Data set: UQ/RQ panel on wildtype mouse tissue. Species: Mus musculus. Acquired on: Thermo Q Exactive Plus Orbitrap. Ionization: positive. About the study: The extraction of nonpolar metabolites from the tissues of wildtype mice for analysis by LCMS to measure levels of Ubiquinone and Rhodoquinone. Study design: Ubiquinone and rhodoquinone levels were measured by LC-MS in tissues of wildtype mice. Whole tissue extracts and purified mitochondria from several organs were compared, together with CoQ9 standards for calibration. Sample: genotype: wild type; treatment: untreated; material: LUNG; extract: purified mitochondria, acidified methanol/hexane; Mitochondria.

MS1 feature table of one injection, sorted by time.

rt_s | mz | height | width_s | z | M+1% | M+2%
500 | 899.761 | 1.9e4 | 3 | - | - | -
500 | 744.574 | 1.4e4 | 2 | - | - | -
500 | 774.596 | 1.7e4 | 2 | - | - | -
500 | 793.599 | 2.2e4 | 13 | 1 | 51 | -
500 | 710.509 | 1.9e4 | 13 | - | - | -
500 | 933.872 | 2.6e4 | 16 | - | - | -
500 | 730.562 | 2.5e4 | 9 | - | - | -
500 | 994.766 | 1.8e4 | 7 | - | - | -
500 | 721.495 | 1.6e4 | 12 | - | - | -
500 | 900.768 | 1.4e4 | 1 | - | - | -
500 | 869.706 | 2.8e4 | 8 | - | - | -
500 | 880.625 | 1.8e4 | 3 | - | - | -
500 | 774.443 | 1.7e4 | 2 | - | - | -
500 | 707.484 | 1.7e4 | 1 | - | - | -
500 | 774.588 | 1.6e4 | 3 | - | - | -
500 | 879.813 | 1.5e4 | 7 | - | - | -
501 | 968.752 | 1.9e4 | 5 | - | - | -
501 | 771.627 | 1.5e4 | 4 | - | - | -
501 | 934.876 | 2.7e4 | 1 | - | - | -
501 | 686.544 | 2.5e4 | 17 | - | - | -
501 | 854.585 | 1.8e4 | 5 | - | - | -
501 | 649.443 | 1.8e4 | 7 | - | - | -
501 | 928.762 | 1.8e4 | 7 | - | - | -
501 | 960.919 | 1.5e4 | 1 | - | - | -
501 | 867.684 | 1.9e4 | 2 | - | - | -
501 | 605.407 | 1.9e4 | 2 | - | - | -
501 | 858.668 | 1.9e4 | 6 | 1 | 73 | 29
501 | 731.490 | 1.6e4 | 7 | - | - | -
501 | 832.633 | 1.6e4 | 7 | - | - | -
501 | 691.519 | 1.3e4 | 2 | - | - | -
501 | 788.612 | 2.1e4 | 10 | - | - | -
501 | 791.558 | 1.6e4 | 11 | - | - | -
501 | 656.531 | 1.6e4 | 2 | - | - | -
501 | 761.580 | 1.5e4 | 57 | - | - | -
501 | 879.623 | 2.5e4 | 6 | - | - | -
501 | 792.589 | 2.2e4 | 3 | - | - | -
501 | 717.561 | 1.6e4 | 7 | - | - | -
502 | 753.512 | 2.5e4 | 33 | - | - | -
502 | 746.562 | 1.8e4 | 7 | - | - | -
502 | 751.528 | 1.6e4 | 2 | - | - | -
502 | 647.470 | 1.5e4 | 3 | - | - | -
502 | 776.584 | 1.7e4 | 4 | 1 | 75 | -
502 | 733.558 | 1.7e4 | 5 | - | - | -
502 | 749.543 | 1.5e4 | 2 | - | - | -
502 | 797.526 | 1.5e4 | 1 | - | - | -
502 | 605.537 | 2.4e4 | 20 | - | - | -
502 | 773.446 | 4.4e4 | 2 | 1 | 38 | 13
502 | 701.411 | 4.0e4 | 6 | - | - | -
502 | 686.418 | 3.7e4 | 3 | - | - | -
502 | 748.551 | 2.4e4 | 38 | - | - | -
502 | 880.622 | 2.2e4 | 9 | - | - | -
502 | 898.753 | 2.1e4 | 10 | - | - | -
502 | 793.589 | 2.0e4 | 1 | - | - | -
502 | 707.491 | 1.8e4 | 4 | - | - | -
502 | 918.702 | 1.5e4 | 9 | - | - | -
502 | 719.557 | 1.5e4 | 3 | - | - | -
502 | 789.606 | 1.3e4 | 5 | - | - | -
502 | 727.463 | 1.9e4 | 7 | - | - | -
502 | 790.582 | 1.4e4 | 2 | - | - | -
502 | 913.729 | 1.4e4 | 2 | 1 | 64 | -
502 | 967.751 | 2.9e4 | 12 | - | - | -
503 | 677.486 | 1.6e4 | 1 | - | - | -
503 | 726.453 | 1.5e4 | 4 | - | - | -
503 | 679.484 | 4.2e4 | 132 | - | - | -
503 | 645.505 | 2.3e4 | 40 | - | - | -
503 | 700.555 | 1.8e4 | 5 | - | - | -
503 | 619.434 | 1.6e4 | 4 | - | - | -
503 | 667.641 | 1.4e4 | 16 | - | - | -
503 | 643.520 | 1.5e4 | 13 | - | - | -
503 | 774.595 | 1.7e4 | 2 | - | - | -
503 | 762.562 | 1.7e4 | 32 | - | - | -
504 | 614.486 | 3.0e4 | 9 | - | - | -
504 | 836.580 | 1.7e4 | 1 | - | - | -
504 | 832.644 | 1.5e4 | 2 | - | - | -
504 | 968.754 | 2.3e4 | 3 | 1 | 94 | -
504 | 814.643 | 1.5e4 | 6 | 1 | 83 | -
504 | 656.525 | 1.6e4 | 5 | - | - | -
504 | 911.816 | 3.5e4 | 8 | - | - | -
504 | 633.463 | 1.5e4 | 3 | - | - | -
504 | 642.513 | 3.5e4 | 166 | - | - | -
504 | 936.828 | 1.8e4 | 2 | - | - | -
504 | 677.482 | 1.8e4 | 2 | - | - | -
504 | 673.532 | 1.8e4 | 6 | - | - | -
504 | 854.583 | 1.6e4 | 4 | - | - | -
504 | 790.579 | 1.6e4 | 1 | - | - | -
504 | 913.718 | 1.5e4 | 3 | - | - | -
504 | 706.509 | 1.6e4 | 5 | - | - | -
505 | 884.803 | 2.4e4 | 1 | - | - | -
505 | 774.444 | 1.7e4 | 4 | - | - | -
505 | 952.784 | 2.0e4 | 3 | - | - | -
505 | 774.459 | 1.7e4 | 2 | - | - | -
505 | 649.438 | 1.9e4 | 6 | - | - | -
505 | 791.549 | 1.8e4 | 1 | - | - | -
505 | 693.466 | 1.7e4 | 2 | - | - | -
505 | 744.577 | 1.5e4 | 1 | 1 | 67 | -
505 | 743.441 | 1.4e4 | 1 | - | - | -
505 | 935.832 | 2.0e4 | 1 | - | - | -
505 | 867.690 | 1.6e4 | 2 | - | - | -
505 | 790.590 | 1.4e4 | 2 | - | - | -
505 | 659.513 | 1.5e4 | 10 | - | - | -
